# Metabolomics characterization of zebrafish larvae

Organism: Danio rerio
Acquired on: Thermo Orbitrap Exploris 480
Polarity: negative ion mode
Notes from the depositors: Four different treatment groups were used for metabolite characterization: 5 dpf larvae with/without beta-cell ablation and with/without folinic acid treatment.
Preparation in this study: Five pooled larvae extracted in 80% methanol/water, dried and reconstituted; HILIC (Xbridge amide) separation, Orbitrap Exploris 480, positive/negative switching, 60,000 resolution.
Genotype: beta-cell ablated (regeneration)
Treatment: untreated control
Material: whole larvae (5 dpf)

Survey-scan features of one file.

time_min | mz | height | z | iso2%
1.52 | 95.025 | 2.4e5 | - | -
1.52 | 279.039 | 7.2e4 | - | -
1.52 | 118.927 | 5.7e4 | - | -
1.53 | 130.957 | 1.0e5 | - | -
1.53 | 160.999 | 8.7e4 | - | -
1.53 | 94.005 | 7.0e4 | - | -
1.54 | 102.010 | 1.4e5 | - | -
1.56 | 79.030 | 4.1e5 | - | -
1.59 | 120.032 | 1.6e5 | - | -
1.60 | 95.025 | 2.3e5 | - | -
1.61 | 117.929 | 2.2e5 | - | -
1.63 | 100.934 | 2.1e5 | - | -
1.63 | 202.965 | 1.1e5 | - | -
1.64 | 110.000 | 5.8e4 | - | -
1.67 | 132.900 | 7.2e4 | - | -
1.70 | 171.027 | 1.4e5 | - | -
1.72 | 88.004 | 3.9e5 | - | -
1.72 | 236.008 | 1.1e5 | - | -
1.75 | 298.943 | 4.8e5 | - | -
1.75 | 829.608 | 2.4e5 | 1 | 29
1.75 | 232.925 | 1.9e5 | - | -
1.75 | 301.627 | 8.7e4 | - | -
1.75 | 744.555 | 7.9e4 | - | -
1.76 | 145.974 | 2.3e5 | - | -
1.76 | 453.066 | 1.5e5 | - | -
1.76 | 832.608 | 1.5e5 | 1 | -
1.76 | 228.984 | 1.3e5 | - | -
1.76 | 328.046 | 1.1e5 | - | -
1.76 | 254.961 | 1.0e5 | - | -
1.77 | 416.995 | 5.8e5 | 1 | -
1.77 | 463.050 | 3.2e5 | - | -
1.77 | 441.074 | 1.2e5 | - | -
1.77 | 200.011 | 9.2e4 | - | -
1.78 | 252.967 | 7.6e4 | - | -
1.80 | 88.004 | 5.1e5 | - | -
1.80 | 104.025 | 4.1e5 | - | -
1.80 | 426.055 | 3.4e5 | - | -
1.80 | 102.010 | 3.3e5 | - | -
1.80 | 109.986 | 2.0e5 | - | -
1.80 | 179.883 | 1.7e5 | - | -
1.80 | 251.969 | 1.2e5 | - | -
1.80 | 79.958 | 9.5e4 | - | -
1.80 | 79.957 | 6.3e4 | - | -
1.81 | 440.070 | 5.9e5 | - | -
1.81 | 203.057 | 5.3e5 | 2 | -
1.81 | 140.986 | 4.5e5 | - | -
1.81 | 210.064 | 2.9e5 | - | -
1.81 | 124.002 | 1.6e5 | - | -
1.81 | 119.035 | 1.5e5 | - | -
1.81 | 165.023 | 1.5e5 | - | -
1.81 | 148.953 | 1.5e5 | - | -
1.81 | 337.075 | 1.5e5 | - | -
1.81 | 180.046 | 1.3e5 | - | -
1.81 | 98.949 | 1.2e5 | - | -
1.81 | 155.144 | 1.2e5 | - | -
1.81 | 80.002 | 1.1e5 | - | -
1.81 | 137.986 | 9.8e4 | - | -
1.81 | 464.053 | 6.1e4 | - | -
1.82 | 141.017 | 1.4e5 | - | -
1.82 | 119.017 | 7.0e4 | - | -
1.83 | 310.177 | 1.7e5 | - | -
1.83 | 365.140 | 7.3e4 | - | -
1.83 | 106.986 | 6.5e4 | - | -
1.84 | 93.021 | 1.2e5 | - | -
1.84 | 111.020 | 7.9e4 | - | -
1.84 | 393.105 | 7.3e4 | - | -
1.86 | 196.049 | 5.9e5 | 2 | -
1.86 | 301.112 | 2.5e5 | - | -
1.86 | 250.959 | 1.4e5 | - | -
1.86 | 310.947 | 1.1e5 | - | -
1.86 | 204.904 | 8.3e4 | - | -
1.87 | 292.029 | 6.6e5 | 1 | -
1.87 | 172.958 | 6.4e5 | - | -
1.87 | 507.315 | 4.8e5 | 1 | -
1.87 | 337.205 | 4.8e5 | - | -
1.87 | 309.154 | 4.7e5 | - | -
1.87 | 497.167 | 4.5e5 | 1 | -
1.87 | 316.040 | 4.2e5 | - | -
1.87 | 209.085 | 4.1e5 | - | -
1.87 | 283.137 | 4.0e5 | - | -
1.87 | 397.227 | 3.7e5 | - | -
1.87 | 279.127 | 3.6e5 | - | -
1.87 | 307.159 | 3.4e5 | - | -
1.87 | 269.122 | 3.2e5 | - | -
1.87 | 266.588 | 3.2e5 | - | -
1.87 | 255.088 | 3.0e5 | - | -
1.87 | 323.169 | 2.9e5 | - | -
1.87 | 381.232 | 2.5e5 | - | -
1.87 | 168.989 | 2.4e5 | - | -
1.87 | 245.049 | 2.3e5 | - | -
1.87 | 466.307 | 2.3e5 | - | -
1.87 | 425.258 | 2.2e5 | - | -
1.87 | 321.210 | 2.1e5 | - | -
1.87 | 483.152 | 1.9e5 | - | -
1.87 | 328.921 | 1.9e5 | - | -
1.87 | 637.360 | 1.8e5 | - | -
1.87 | 525.326 | 1.8e5 | - | -
1.87 | 215.038 | 1.7e5 | - | -
1.87 | 379.060 | 1.5e5 | - | -
1.87 | 295.138 | 1.3e5 | - | -
1.87 | 305.024 | 1.3e5 | - | -
1.87 | 623.344 | 1.3e5 | - | -
1.87 | 485.282 | 1.3e5 | - | -
1.87 | 379.156 | 1.1e5 | - | -
1.87 | 353.179 | 1.1e5 | - | -
1.87 | 188.986 | 1.0e5 | - | -
1.87 | 187.007 | 1.0e5 | - | -
1.87 | 183.013 | 9.8e4 | - | -
1.87 | 441.253 | 9.3e4 | - | -
1.87 | 188.952 | 9.0e4 | - | -
1.87 | 218.062 | 8.6e4 | - | -
1.87 | 237.871 | 8.4e4 | - | -
1.87 | 149.995 | 7.7e4 | - | -
1.88 | 249.078 | 3.1e5 | - | -
1.89 | 235.062 | 5.7e4 | - | -
1.90 | 234.064 | 6.2e5 | 2 | -
1.90 | 511.337 | 5.1e5 | - | -
1.90 | 180.879 | 5.1e5 | - | -
1.90 | 227.997 | 5.1e5 | - | -
1.90 | 236.096 | 5.0e5 | - | -
1.90 | 311.133 | 4.8e5 | - | -
1.90 | 495.315 | 4.6e5 | 1 | -
1.90 | 355.195 | 4.2e5 | - | -
1.90 | 281.143 | 3.1e5 | - | -
1.90 | 307.039 | 2.3e5 | - | -
1.90 | 172.992 | 2.2e5 | - | -
1.90 | 436.254 | 2.0e5 | - | -
1.90 | 326.152 | 1.9e5 | - | -
1.90 | 255.106 | 1.7e5 | - | -
1.90 | 841.529 | 1.5e5 | 1 | -
1.90 | 203.002 | 1.5e5 | - | -
1.90 | 255.070 | 1.2e5 | - | -
1.90 | 242.070 | 1.1e5 | - | -
1.90 | 211.054 | 9.4e4 | - | -
1.90 | 377.256 | 9.4e4 | - | -
1.90 | 155.906 | 8.9e4 | - | -
1.90 | 277.181 | 8.7e4 | - | -
1.90 | 183.005 | 8.3e4 | - | -
1.90 | 321.174 | 7.7e4 | - | -
1.90 | 432.222 | 6.5e4 | - | -
1.92 | 158.901 | 1.7e5 | - | -
1.92 | 94.013 | 9.9e4 | - | -
1.92 | 510.261 | 6.5e4 | - | -
1.92 | 75.009 | 5.9e4 | - | -
1.93 | 428.963 | 1.1e5 | - | -
1.94 | 386.237 | 5.7e5 | 1 | -
1.94 | 376.253 | 5.5e5 | - | -
1.94 | 382.206 | 4.5e5 | 1 | -
1.94 | 511.274 | 3.2e5 | 1 | -
1.94 | 394.170 | 2.2e5 | 1 | -
1.94 | 410.238 | 1.9e5 | - | -
1.94 | 321.220 | 1.8e5 | - | -
1.94 | 374.237 | 1.6e5 | - | -
1.94 | 378.174 | 1.6e5 | - | -
1.94 | 384.222 | 1.6e5 | - | -
1.94 | 512.330 | 1.4e5 | - | -
1.94 | 227.056 | 1.2e5 | - | -
1.94 | 416.284 | 1.2e5 | - | -
1.94 | 240.064 | 1.2e5 | - | -
1.94 | 524.305 | 1.1e5 | - | -
1.94 | 394.205 | 1.0e5 | - | -
1.94 | 251.096 | 9.2e4 | - | -
1.94 | 185.082 | 6.8e4 | - | -
1.94 | 351.185 | 6.0e4 | - | -
1.95 | 356.190 | 6.4e5 | 1 | -
1.95 | 352.135 | 6.0e5 | 1 | 27
1.95 | 390.268 | 4.0e5 | 1 | -
1.95 | 213.964 | 2.9e5 | - | -
1.95 | 380.190 | 2.6e5 | 1 | -
1.95 | 352.158 | 2.2e5 | - | -
1.95 | 249.153 | 1.9e5 | - | -
1.95 | 513.289 | 1.8e5 | 1 | -
1.95 | 323.188 | 1.7e5 | - | -
1.95 | 390.232 | 1.7e5 | - | -
1.95 | 499.310 | 1.1e5 | - | -
1.95 | 148.907 | 1.1e5 | - | -
1.95 | 406.206 | 9.8e4 | - | -
1.95 | 370.206 | 7.8e4 | - | -
1.95 | 368.190 | 7.1e4 | - | -
1.95 | 217.066 | 5.9e4 | - | -
1.96 | 116.929 | 6.4e5 | - | -
1.96 | 302.034 | 4.4e5 | 1 | -
1.96 | 253.112 | 3.5e5 | - | -
1.96 | 450.232 | 2.3e5 | 1 | -
1.96 | 146.908 | 2.1e5 | - | -
1.96 | 404.247 | 1.6e5 | - | -
1.96 | 434.295 | 1.6e5 | - | -
1.96 | 220.049 | 1.6e5 | - | -
1.96 | 769.529 | 1.5e5 | 1 | -
1.96 | 252.573 | 1.4e5 | 2 | -
1.96 | 350.175 | 1.3e5 | - | -
1.96 | 392.154 | 1.1e5 | - | -
1.96 | 366.138 | 1.1e5 | - | -
1.96 | 112.988 | 1.1e5 | - | -
1.96 | 795.544 | 1.1e5 | - | -
1.96 | 432.279 | 8.3e4 | - | -
1.96 | 372.221 | 7.2e4 | - | -
1.96 | 396.185 | 7.2e4 | - | -
1.96 | 384.185 | 6.8e4 | - | -
1.96 | 271.118 | 6.2e4 | - | -
